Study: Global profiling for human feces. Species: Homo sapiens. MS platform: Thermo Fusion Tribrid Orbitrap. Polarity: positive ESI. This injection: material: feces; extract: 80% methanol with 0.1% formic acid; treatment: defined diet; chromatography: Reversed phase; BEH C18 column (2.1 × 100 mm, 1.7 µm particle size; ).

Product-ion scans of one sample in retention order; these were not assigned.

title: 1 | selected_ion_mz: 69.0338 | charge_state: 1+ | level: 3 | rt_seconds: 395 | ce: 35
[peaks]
69.0340; 100
58.0780; 48

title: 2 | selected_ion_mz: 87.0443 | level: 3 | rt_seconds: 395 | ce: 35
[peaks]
58.3424; 92
50.8792; 100

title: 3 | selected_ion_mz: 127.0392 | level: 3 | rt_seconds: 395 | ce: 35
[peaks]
127.0390; 100
109.0295; 9
55.0183; 5
53.4929; 4
53.0389; 10

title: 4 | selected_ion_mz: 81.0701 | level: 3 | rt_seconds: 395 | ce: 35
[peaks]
81.0700; 45
79.0546; 100
53.0390; 82

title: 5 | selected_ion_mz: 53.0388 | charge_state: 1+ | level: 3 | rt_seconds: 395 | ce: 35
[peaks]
53.0390; 63
51.0232; 100

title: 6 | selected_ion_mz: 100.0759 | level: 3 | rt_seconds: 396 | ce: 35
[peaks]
100.0758; 100
94.3250; 7
82.0654; 9
81.4680; 7
56.0496; 50
55.0547; 14

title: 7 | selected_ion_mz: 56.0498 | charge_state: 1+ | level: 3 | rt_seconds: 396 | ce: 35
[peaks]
56.0501; 100
54.0448; 20
52.5448; 18
51.5017; 19
51.3123; 19
50.3864; 17

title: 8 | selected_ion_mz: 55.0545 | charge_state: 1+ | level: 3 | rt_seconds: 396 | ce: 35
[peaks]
52.3147; 71
50.6678; 100

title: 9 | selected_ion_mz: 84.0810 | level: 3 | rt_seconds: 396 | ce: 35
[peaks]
84.0810; 100
82.0653; 7
65.3864; 2
56.0497; 34
55.0544; 4

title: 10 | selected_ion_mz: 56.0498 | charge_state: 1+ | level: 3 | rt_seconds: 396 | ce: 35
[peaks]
53.6782; 68
51.4479; 100
50.8850; 79
50.7495; 62
50.2783; 77

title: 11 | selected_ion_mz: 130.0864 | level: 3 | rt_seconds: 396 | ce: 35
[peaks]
105.3430; 100
61.1277; 98
54.3025; 99
53.8230; 87

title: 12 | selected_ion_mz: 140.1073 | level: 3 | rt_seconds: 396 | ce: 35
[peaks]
71.0605; 100
70.0402; 62
65.2132; 48
52.4998; 52

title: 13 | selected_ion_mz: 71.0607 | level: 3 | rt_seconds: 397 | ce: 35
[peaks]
71.0606; 100
56.0371; 68
55.0294; 44

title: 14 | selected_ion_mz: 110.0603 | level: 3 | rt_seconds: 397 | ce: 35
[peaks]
110.0602; 100
103.4921; 6
92.0497; 25
82.0655; 9
67.9885; 7
67.7175; 6
65.0389; 20
53.0404; 6

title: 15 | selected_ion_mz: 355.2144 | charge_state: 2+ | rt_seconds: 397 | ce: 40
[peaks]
178.2783; 3
177.1130; 3
155.0707; 3
145.0860; 4
133.0861; 28
131.0702; 2
125.0600; 2
111.0445; 6
101.0599; 8
99.0445; 14
90.0634; 2
89.0600; 100
87.0443; 30
83.0494; 9
81.0340; 2
73.0287; 11
69.0338; 25
59.0495; 5
57.0338; 7
55.0546; 5

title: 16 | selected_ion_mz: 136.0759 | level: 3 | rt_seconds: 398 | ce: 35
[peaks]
136.0760; 56
108.0807; 12
105.0444; 5
97.3563; 5
95.0495; 33
93.0704; 24
93.0578; 15
91.0545; 82
77.0388; 100
67.0542; 6
65.0387; 12

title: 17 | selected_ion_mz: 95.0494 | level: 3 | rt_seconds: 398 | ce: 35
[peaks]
95.0493; 80
77.3043; 11
77.0388; 100
51.0233; 14

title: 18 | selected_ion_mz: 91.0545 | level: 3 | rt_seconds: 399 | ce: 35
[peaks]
91.0543; 100
65.0387; 52
57.8936; 4
52.2651; 5

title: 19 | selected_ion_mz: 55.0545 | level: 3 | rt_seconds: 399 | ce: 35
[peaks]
52.7455; 100
52.1116; 94
51.7778; 86

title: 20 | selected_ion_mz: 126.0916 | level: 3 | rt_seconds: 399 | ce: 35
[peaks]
67.7360; 7
55.0545; 100

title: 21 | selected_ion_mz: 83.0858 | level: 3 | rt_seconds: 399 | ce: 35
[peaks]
55.0545; 100

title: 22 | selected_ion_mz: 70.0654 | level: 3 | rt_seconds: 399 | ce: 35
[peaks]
70.0653; 100
66.9579; 5
62.6614; 6
62.1595; 5
60.8982; 5
60.4380; 5
57.8138; 5
57.7004; 5
57.6779; 5
55.0498; 5
54.5097; 5
54.3154; 5
53.8478; 5
52.6986; 5
50.7927; 5
50.6046; 5
50.5036; 5

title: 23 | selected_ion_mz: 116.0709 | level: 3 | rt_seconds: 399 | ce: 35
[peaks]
106.7282; 82
100.7150; 84
80.8950; 82
80.2157; 74
74.2540; 82
63.6470; 100

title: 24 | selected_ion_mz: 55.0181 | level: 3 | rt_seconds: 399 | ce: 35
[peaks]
52.3521; 100
52.2929; 84
50.5720; 93

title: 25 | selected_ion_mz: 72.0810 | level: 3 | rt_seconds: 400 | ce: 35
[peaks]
72.0810; 100
70.0655; 19
57.0576; 26
56.0498; 13
55.0546; 17

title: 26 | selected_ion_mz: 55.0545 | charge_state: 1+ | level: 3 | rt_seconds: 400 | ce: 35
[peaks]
52.9288; 100

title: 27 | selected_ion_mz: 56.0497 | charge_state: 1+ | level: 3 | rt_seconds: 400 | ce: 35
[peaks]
56.1005; 71
56.0500; 100

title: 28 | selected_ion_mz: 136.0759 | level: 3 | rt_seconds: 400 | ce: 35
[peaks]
136.0755; 77
108.0812; 20
95.0496; 56
93.0704; 31
93.0575; 15
91.0541; 93
77.0388; 100
65.0388; 10

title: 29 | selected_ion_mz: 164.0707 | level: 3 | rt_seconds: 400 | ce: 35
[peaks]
156.5788; 57
151.7605; 70
148.1798; 100
102.1069; 52

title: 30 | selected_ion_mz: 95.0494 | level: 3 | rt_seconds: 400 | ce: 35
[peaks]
63.2213; 100

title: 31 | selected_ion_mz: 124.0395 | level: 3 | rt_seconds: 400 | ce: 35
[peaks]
124.0394; 100
119.1636; 5
96.0444; 10
80.0495; 52
78.0341; 26
55.1358; 5
53.9435; 5

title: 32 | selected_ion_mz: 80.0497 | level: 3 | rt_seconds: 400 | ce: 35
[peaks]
80.0497; 100
78.0343; 2
53.0387; 16

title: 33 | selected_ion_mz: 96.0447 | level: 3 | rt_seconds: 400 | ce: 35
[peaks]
96.0446; 100
78.0344; 18
68.0499; 11

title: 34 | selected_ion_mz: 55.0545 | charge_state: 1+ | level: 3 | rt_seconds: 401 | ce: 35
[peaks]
52.7590; 97
50.4311; 99
50.3873; 100

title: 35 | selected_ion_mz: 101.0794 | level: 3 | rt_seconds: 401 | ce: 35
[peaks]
101.0789; 100

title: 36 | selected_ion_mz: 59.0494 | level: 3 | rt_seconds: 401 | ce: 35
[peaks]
56.5244; 69
56.3242; 76
55.9012; 82
55.8660; 71
55.6823; 85
54.9041; 83
54.1662; 77
52.3310; 93
51.8157; 100
51.8041; 81
51.3738; 75
51.3298; 86
50.8028; 83
50.7418; 79

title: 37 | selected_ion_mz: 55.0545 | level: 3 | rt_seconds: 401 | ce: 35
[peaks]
51.0232; 100

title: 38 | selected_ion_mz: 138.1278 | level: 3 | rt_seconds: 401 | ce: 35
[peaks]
86.3497; 98
59.2007; 100
52.9717; 90
51.4110; 92

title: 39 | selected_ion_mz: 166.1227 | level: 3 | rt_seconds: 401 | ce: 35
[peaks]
148.1879; 95
108.8576; 87
102.2509; 96
81.5862; 100
51.7956; 92

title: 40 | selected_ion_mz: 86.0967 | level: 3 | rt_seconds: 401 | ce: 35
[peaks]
79.6157; 78
78.4481; 81
77.7911; 79
76.2711; 82
76.1695; 99
72.6590; 75
71.8215; 83
70.8753; 80
70.5274; 91
68.7199; 92
68.1160; 100
66.8669; 84
66.8566; 89
65.2954; 83
56.2866; 79
53.8073; 94

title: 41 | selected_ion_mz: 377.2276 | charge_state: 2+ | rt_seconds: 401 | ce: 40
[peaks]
177.1124; 3
145.0860; 6
133.0861; 32
101.0599; 10
99.0443; 4
90.0633; 3
89.0599; 100
87.0443; 13
83.0494; 2
73.0287; 9
59.0494; 4
57.0338; 11

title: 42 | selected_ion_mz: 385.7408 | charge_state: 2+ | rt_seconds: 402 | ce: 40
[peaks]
177.1123; 4
145.0861; 7
133.0861; 34
101.0600; 11
99.0443; 3
90.0633; 2
89.0599; 100
87.0443; 13
73.0287; 6
59.0494; 3
57.0338; 8

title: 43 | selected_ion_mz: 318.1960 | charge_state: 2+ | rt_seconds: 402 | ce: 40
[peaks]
177.1124; 3
133.0861; 26
124.0811; 2
102.0677; 5
90.0632; 3
89.0600; 100
87.0443; 10
80.0547; 8
73.0651; 2
73.0287; 73
71.0494; 5
58.0416; 14

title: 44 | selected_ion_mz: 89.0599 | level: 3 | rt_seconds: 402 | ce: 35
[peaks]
80.5639; 86
77.6349; 93
74.0524; 100
73.9504; 84
73.4987; 90
70.2902; 77
68.3568; 94

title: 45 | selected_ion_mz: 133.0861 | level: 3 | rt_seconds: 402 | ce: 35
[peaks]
89.0601; 100
71.5382; 56

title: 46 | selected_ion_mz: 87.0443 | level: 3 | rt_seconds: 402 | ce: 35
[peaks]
82.3325; 100
58.7750; 90

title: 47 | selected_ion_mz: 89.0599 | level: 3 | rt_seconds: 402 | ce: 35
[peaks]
86.7115; 100
85.2435; 88
82.4970; 81
82.3423; 76
80.0982; 93
75.1245; 93
74.6682; 82

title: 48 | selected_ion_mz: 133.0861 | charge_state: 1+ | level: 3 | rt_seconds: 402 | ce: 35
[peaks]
115.4046; 22
109.8319; 23
107.4516; 21
107.3202; 24
104.1050; 24
103.9917; 25
100.7878; 23
100.6081; 23
97.7423; 28
96.3006; 23
90.2630; 22
89.1842; 25
89.0601; 100
81.6582; 23
69.1356; 22
64.2723; 26

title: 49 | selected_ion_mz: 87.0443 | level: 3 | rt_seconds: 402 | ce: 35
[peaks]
84.9552; 92
82.6766; 100
75.2312; 81
70.0252; 85
69.0324; 92
62.7989; 84
62.3051; 94
62.2983; 96
59.5329; 81
57.6336; 88
57.5243; 93
57.3874; 82
56.9791; 90
52.3397; 87
50.0253; 81

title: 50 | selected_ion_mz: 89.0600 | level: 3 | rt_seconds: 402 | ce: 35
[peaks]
86.7576; 78
83.6694; 83
78.7939; 75
74.4914; 78
72.0928; 100
65.5070; 80
63.3755; 74
62.9908; 78
62.7820; 91

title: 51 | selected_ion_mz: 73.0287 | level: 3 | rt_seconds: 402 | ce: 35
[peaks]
73.0286; 100

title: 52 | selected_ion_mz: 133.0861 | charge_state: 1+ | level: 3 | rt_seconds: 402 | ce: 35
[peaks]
108.9066; 85
70.2926; 100
69.6558; 84

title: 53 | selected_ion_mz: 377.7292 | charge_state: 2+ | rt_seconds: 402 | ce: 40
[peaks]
177.1122; 4
145.0861; 7
134.0895; 3
133.0861; 33
101.0600; 12
99.0443; 3
90.0633; 5
89.0600; 100
87.0443; 12
73.0287; 9
59.0495; 3
57.0338; 10

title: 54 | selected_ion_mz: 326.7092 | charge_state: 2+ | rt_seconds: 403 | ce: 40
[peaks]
178.2750; 3
177.1121; 6
133.0861; 32
102.0677; 6
90.0634; 3
89.0600; 100
87.0444; 8
80.0547; 7
73.0287; 42
58.0416; 9

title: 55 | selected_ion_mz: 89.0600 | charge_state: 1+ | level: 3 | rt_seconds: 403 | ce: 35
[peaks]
86.7854; 87
81.5919; 79
78.7340; 100
78.7228; 86
77.8573; 97
76.4811; 70
75.8473; 82
73.3923; 88
72.5239; 84
70.6805; 70
69.4874; 73
67.1655; 80

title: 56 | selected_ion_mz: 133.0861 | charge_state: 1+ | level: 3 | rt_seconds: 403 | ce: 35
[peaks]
128.7681; 55
95.8255; 52
89.0596; 100
66.4504; 55

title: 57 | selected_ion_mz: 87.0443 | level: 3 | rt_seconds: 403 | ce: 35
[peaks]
84.8937; 87
84.3950; 90
81.9568; 88
76.8670; 93
76.8038; 86
73.1526; 96
70.5685; 82
66.6995; 97
64.2198; 85
60.7551; 96
60.6736; 88
58.3391; 86
57.7513; 84
55.6442; 80
55.2174; 100
51.0302; 87
50.5834; 94
50.3528; 73
50.1387; 75

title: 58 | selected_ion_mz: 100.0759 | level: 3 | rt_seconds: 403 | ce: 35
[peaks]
100.0757; 100
74.0046; 6
56.0496; 36
55.0546; 11

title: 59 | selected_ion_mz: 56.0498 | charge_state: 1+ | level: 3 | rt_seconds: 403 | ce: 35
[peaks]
56.0498; 100

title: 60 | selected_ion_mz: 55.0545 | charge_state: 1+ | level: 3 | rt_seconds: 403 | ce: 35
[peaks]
53.4790; 100

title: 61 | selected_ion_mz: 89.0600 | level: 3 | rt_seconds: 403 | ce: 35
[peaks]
86.6291; 87
86.6164; 96
82.4112; 86
81.6066; 79
74.8678; 82
66.7878; 82
62.5021; 100
55.1315; 100

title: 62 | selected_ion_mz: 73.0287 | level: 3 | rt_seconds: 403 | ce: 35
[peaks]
73.0288; 100
67.0380; 47
66.7687; 46
65.4930; 48
64.9153; 46
63.3607; 48
59.4079; 46
57.2366; 49
55.8472; 47
55.8408; 48
55.3482; 56
54.8070; 47

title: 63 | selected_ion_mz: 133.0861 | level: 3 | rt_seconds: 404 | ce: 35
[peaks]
101.2226; 100
64.5765; 86
